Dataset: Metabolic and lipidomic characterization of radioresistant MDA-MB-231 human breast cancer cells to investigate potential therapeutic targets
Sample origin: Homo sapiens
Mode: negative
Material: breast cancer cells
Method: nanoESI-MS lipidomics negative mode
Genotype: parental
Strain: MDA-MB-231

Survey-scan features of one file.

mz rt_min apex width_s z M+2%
567.6 1.76 3.6e3 1 - -
630.3 1.76 2.7e3 6 - -
591.8 1.76 2.6e3 2 - -
807.4 1.77 5.6e3 1 - -
609.9 1.77 5.2e3 1 - -
831.2 1.77 3.2e3 2 - -
567.7 1.77 3.0e3 3 - -
776.6 1.77 2.9e3 3 - -
600.0 1.77 2.7e3 12 - -
804.8 1.77 2.6e3 3 - -
592.9 1.77 2.6e3 3 - -
787.6 1.77 6.2e3 1 - -
592.4 1.77 3.9e3 3 - -
833.7 1.77 2.9e3 2 - -
745.7 1.77 2.7e3 5 - -
718.5 1.77 4.6e3 1 1 -
758.2 1.77 4.3e3 6 - -
566.8 1.77 4.1e3 4 - -
836.8 1.77 3.0e3 2 1 -
819.4 1.77 2.9e3 2 - -
1068.9 1.77 2.9e3 2 - -
746.6 1.77 2.7e3 6 - -
886.8 1.77 3.9e3 1 - -
883.6 1.77 2.6e3 4 - -
864.6 1.78 3.9e3 3 - -
784.8 1.78 3.3e3 7 - -
556.3 1.78 2.8e3 2 - -
578.1 1.78 5.1e3 7 1 -
614.2 1.78 3.6e3 3 - -
593.2 1.78 3.2e3 8 - -
607.1 1.78 6.5e3 12 - -
567.1 1.78 5.3e3 7 - -
577.7 1.78 3.7e3 3 - -
632.7 1.78 3.2e3 3 - -
775.7 1.78 2.9e3 2 - -
634.5 1.78 2.6e3 17 - -
761.2 1.78 6.1e3 10 - -
592.0 1.78 4.4e3 10 - -
806.4 1.78 3.5e3 3 - -
635.0 1.78 2.5e3 2 - -
